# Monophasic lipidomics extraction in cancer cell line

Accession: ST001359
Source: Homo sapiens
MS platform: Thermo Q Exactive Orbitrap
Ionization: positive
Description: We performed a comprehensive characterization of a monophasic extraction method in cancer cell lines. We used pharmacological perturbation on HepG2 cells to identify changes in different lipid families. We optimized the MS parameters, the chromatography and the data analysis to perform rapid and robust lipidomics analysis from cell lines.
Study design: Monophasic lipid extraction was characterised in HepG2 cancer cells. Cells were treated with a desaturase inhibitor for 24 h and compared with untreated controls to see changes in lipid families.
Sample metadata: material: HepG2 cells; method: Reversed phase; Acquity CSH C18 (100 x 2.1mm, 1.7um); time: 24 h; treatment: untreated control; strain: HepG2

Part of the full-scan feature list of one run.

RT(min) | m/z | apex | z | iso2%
9.03 | 532.4400 | 2.5e5 | - | -
9.05 | 855.6582 | 3.1e6 | 1 | 17
9.05 | 817.5793 | 1.9e6 | - | -
9.05 | 603.5069 | 1.3e6 | - | -
9.05 | 914.6595 | 6.4e5 | 1 | -
9.05 | 744.0350 | 4.4e5 | 1 | -
9.05 | 341.3049 | 3.6e5 | - | -
9.05 | 905.7329 | 2.8e5 | - | -
9.05 | 738.5453 | 2.5e5 | - | -
9.06 | 603.5351 | 4.9e6 | 1 | 10
9.06 | 869.6744 | 1.3e6 | 1 | -
9.06 | 806.5104 | 9.6e5 | 1 | -
9.06 | 604.5115 | 8.7e5 | - | -
9.06 | 658.5400 | 7.8e5 | 1 | -
9.06 | 653.5504 | 6.5e5 | - | -
9.06 | 826.6768 | 4.7e5 | - | -
9.06 | 961.6550 | 2.8e5 | - | -
9.08 | 806.5681 | 2.4e6 | 1 | -
9.08 | 820.6209 | 2.2e6 | 1 | -
9.08 | 778.5587 | 1.8e6 | 1 | 50
9.08 | 831.6575 | 1.6e6 | 1 | -
9.08 | 845.6734 | 1.0e6 | 1 | 16
9.08 | 846.6364 | 3.8e5 | - | -
9.08 | 896.6226 | 2.6e5 | - | -
9.10 | 829.6786 | 5.1e6 | 1 | 12
9.10 | 778.5897 | 4.1e6 | 1 | 13
9.10 | 904.6728 | 1.2e6 | 1 | -
9.10 | 603.5080 | 6.4e5 | - | -
9.10 | 736.5440 | 6.3e5 | 1 | -
9.10 | 782.5121 | 5.7e5 | 1 | -
9.10 | 804.5764 | 4.8e5 | 1 | -
9.10 | 723.5103 | 4.2e5 | - | -
9.10 | 767.6056 | 3.5e5 | - | -
9.10 | 722.5287 | 3.4e5 | - | -
9.10 | 721.5123 | 2.9e5 | - | -
9.10 | 887.7208 | 2.9e5 | - | -
9.10 | 859.6898 | 2.7e5 | - | -
9.10 | 709.5151 | 2.2e5 | - | -
9.12 | 803.6628 | 2.2e6 | 1 | -
9.12 | 785.6529 | 1.1e6 | - | -
9.12 | 609.5290 | 9.6e5 | - | -
9.12 | 707.4929 | 5.9e5 | - | -
9.12 | 754.6187 | 5.2e5 | - | -
9.12 | 777.6460 | 4.6e5 | - | -
9.12 | 876.6483 | 4.5e5 | 1 | -
9.12 | 910.4912 | 4.3e5 | - | -
9.12 | 511.4723 | 2.8e5 | - | -
9.12 | 684.5572 | 2.7e5 | - | -
9.12 | 880.4779 | 2.5e5 | - | -
9.12 | 978.4560 | 2.4e5 | - | -
9.12 | 573.4886 | 2.3e5 | - | -
9.12 | 528.4995 | 2.3e5 | - | -
9.12 | 823.6384 | 2.1e5 | - | -
9.12 | 907.5629 | 2.1e5 | - | -
9.12 | 694.4979 | 2.1e5 | - | -
9.13 | 788.5168 | 2.9e5 | - | -
9.13 | 890.6517 | 2.7e5 | - | -
9.13 | 300.1447 | 2.2e5 | - | -
9.15 | 657.5823 | 2.4e6 | 1 | 13
9.15 | 939.5938 | 2.3e6 | 1 | 21
9.15 | 552.5354 | 2.1e6 | 1 | -
9.15 | 917.6126 | 1.6e6 | 1 | -
9.15 | 534.5246 | 1.3e6 | 1 | -
9.15 | 954.5550 | 3.3e5 | - | -
9.15 | 925.6779 | 2.9e5 | 1 | -
9.15 | 839.5642 | 2.5e5 | - | -
9.15 | 904.6047 | 2.3e5 | - | -
9.15 | 774.0478 | 2.3e5 | - | -
9.15 | 813.2298 | 2.1e5 | - | -
9.17 | 706.5388 | 4.2e6 | 1 | 14
9.17 | 627.6401 | 2.8e6 | 1 | -
9.17 | 834.5980 | 2.8e6 | 1 | -
9.17 | 584.5736 | 1.4e6 | 1 | -
9.17 | 562.5170 | 1.2e6 | 1 | -
9.17 | 894.5594 | 1.1e6 | 1 | -
9.17 | 932.5739 | 6.5e5 | 1 | -
9.17 | 813.5569 | 6.4e5 | - | -
9.17 | 813.5400 | 6.2e5 | - | -
9.17 | 522.5234 | 6.1e5 | 1 | -
9.17 | 653.5937 | 5.0e5 | - | -
9.17 | 728.5234 | 3.5e5 | 1 | -
9.17 | 598.5906 | 3.5e5 | - | -
9.17 | 887.6587 | 3.4e5 | - | -
9.17 | 775.1560 | 2.8e5 | 2 | -
9.17 | 568.5670 | 2.8e5 | - | -
9.17 | 916.5403 | 2.7e5 | 1 | -
9.17 | 537.5358 | 2.6e5 | - | -
9.17 | 850.5730 | 2.6e5 | - | -
9.17 | 835.6665 | 2.5e5 | - | -
9.17 | 580.6029 | 2.3e5 | - | -
9.19 | 794.6062 | 3.4e6 | 1 | -
9.19 | 811.6670 | 1.4e6 | 1 | -
9.19 | 641.6549 | 7.1e5 | 1 | -
9.19 | 778.6156 | 7.1e5 | - | -
9.19 | 570.5089 | 5.7e5 | 1 | -
9.19 | 774.0294 | 3.5e5 | - | -
9.19 | 899.7199 | 2.7e5 | - | -
9.19 | 878.5934 | 2.4e5 | - | -
9.19 | 812.7402 | 2.4e5 | - | -
9.21 | 988.7297 | 5.4e6 | 1 | 24
9.21 | 776.5598 | 4.1e6 | 1 | -
9.21 | 820.6209 | 2.0e6 | 1 | -
9.21 | 1010.7102 | 1.4e6 | 1 | 18
9.21 | 970.7202 | 9.1e5 | 1 | -
9.21 | 1090.6695 | 7.8e5 | 1 | 21
9.21 | 1112.6491 | 7.2e5 | 1 | 30
9.21 | 646.6130 | 4.7e5 | - | -
9.21 | 1050.6779 | 4.3e5 | 1 | -
9.21 | 664.6234 | 3.5e5 | 1 | -
9.21 | 1076.4329 | 2.8e5 | - | -
9.21 | 798.5396 | 2.5e5 | - | -
9.21 | 854.5948 | 2.3e5 | - | -
9.22 | 771.6375 | 5.8e6 | 1 | -
9.22 | 822.5962 | 1.8e6 | 1 | -
9.22 | 782.6048 | 6.1e5 | 1 | -
9.22 | 920.5772 | 4.9e5 | 1 | -
9.22 | 860.6142 | 4.3e5 | 1 | -
9.22 | 882.5609 | 4.0e5 | - | -
9.22 | 490.4986 | 3.3e5 | - | -
9.24 | 1042.6711 | 2.8e6 | 1 | 21
9.24 | 962.7141 | 1.8e6 | 1 | 20
9.24 | 726.5440 | 1.6e6 | 1 | 13
9.24 | 850.6309 | 1.5e6 | 1 | 16
9.24 | 806.5686 | 1.2e6 | 1 | -
9.24 | 984.6945 | 4.9e5 | 1 | -
9.24 | 832.5869 | 4.4e5 | - | -
9.24 | 944.7039 | 3.9e5 | 1 | -
9.24 | 730.5755 | 3.0e5 | - | -
9.26 | 747.6391 | 3.3e6 | 1 | 16
9.26 | 596.5258 | 8.5e5 | 1 | -
9.26 | 838.5598 | 4.2e5 | - | -
9.26 | 844.6575 | 3.6e5 | - | -
9.26 | 858.6706 | 3.1e5 | - | -
9.26 | 1086.6339 | 3.1e5 | - | -
9.26 | 768.5876 | 3.0e5 | - | -
9.26 | 1126.7304 | 2.9e5 | 1 | -
9.28 | 778.5350 | 4.0e6 | 1 | 11
9.28 | 806.6246 | 6.7e5 | 1 | -
9.28 | 922.6383 | 5.0e5 | 1 | -
9.28 | 843.6581 | 3.9e5 | - | -
9.28 | 615.5350 | 3.3e5 | - | -
9.28 | 794.5126 | 2.9e5 | 1 | -
9.28 | 645.5829 | 2.8e5 | 1 | -
9.28 | 927.5921 | 2.4e5 | - | -
9.28 | 742.6207 | 2.2e5 | - | -
9.29 | 759.6381 | 2.5e6 | - | -
9.29 | 898.4943 | 8.2e5 | 1 | 13
9.29 | 592.5670 | 3.9e5 | 1 | -
9.29 | 584.5609 | 3.9e5 | 1 | -
9.29 | 761.6454 | 3.6e5 | - | -
9.30 | 753.5641 | 9.0e5 | - | -
9.30 | 784.6627 | 3.7e5 | - | -
9.32 | 550.6292 | 5.8e6 | 1 | 8
9.32 | 730.6209 | 2.4e6 | 1 | 13
9.32 | 960.6989 | 1.8e6 | 1 | -
9.32 | 982.6808 | 1.1e6 | 1 | -
9.32 | 804.5464 | 7.4e5 | 1 | -
9.32 | 752.6016 | 5.9e5 | 1 | -
9.32 | 596.5736 | 3.1e5 | 1 | -
9.32 | 942.6890 | 2.2e5 | - | -
9.34 | 552.5359 | 4.8e6 | 1 | 9
9.34 | 534.5252 | 2.6e6 | 1 | 7
9.34 | 639.6406 | 1.9e6 | 1 | 11
9.34 | 653.6565 | 5.9e5 | 1 | -
9.34 | 574.5178 | 2.5e5 | - | -
9.34 | 313.2740 | 2.4e5 | - | -
9.34 | 908.4762 | 2.3e5 | 1 | -
9.34 | 697.4795 | 2.2e5 | - | -
9.35 | 772.6215 | 4.3e6 | 1 | -
9.35 | 820.5853 | 4.2e6 | 1 | -
9.35 | 934.6832 | 3.4e6 | 1 | 19
9.35 | 796.6218 | 3.0e6 | 1 | -
9.35 | 956.6649 | 2.2e6 | 1 | 17
9.35 | 663.4969 | 1.9e6 | 1 | 10
9.35 | 886.4945 | 1.2e6 | 1 | -
9.35 | 679.4711 | 4.1e5 | - | -
9.35 | 827.6640 | 4.0e5 | 1 | -
9.35 | 842.5635 | 3.9e5 | - | -
9.35 | 916.6725 | 3.9e5 | 1 | -
9.35 | 1104.4310 | 3.4e5 | 1 | -
9.35 | 373.9117 | 3.4e5 | - | -
9.35 | 672.5576 | 2.9e5 | 1 | -
9.35 | 1076.6231 | 2.8e5 | 1 | -
9.35 | 621.6301 | 2.4e5 | 1 | -
9.35 | 641.5151 | 2.2e5 | 1 | -
9.35 | 687.5766 | 2.1e5 | - | -
9.35 | 303.2254 | 2.0e5 | - | -
9.35 | 540.5360 | 2.2e6 | 1 | 8
9.35 | 728.6215 | 5.2e5 | 1 | -
9.35 | 627.6409 | 4.6e5 | 1 | -
9.35 | 700.5903 | 3.4e5 | 1 | -
9.35 | 392.9425 | 2.6e5 | - | -
9.35 | 516.5146 | 2.2e5 | - | -
9.37 | 822.6373 | 1.6e6 | 1 | 9
9.37 | 732.5911 | 1.4e6 | 1 | -
9.37 | 382.8659 | 5.1e5 | - | -
9.37 | 479.3928 | 4.8e5 | - | -
9.37 | 430.8623 | 2.5e5 | - | -
9.38 | 380.2797 | 7.5e5 | 1 | -
9.38 | 367.2675 | 5.7e5 | - | -
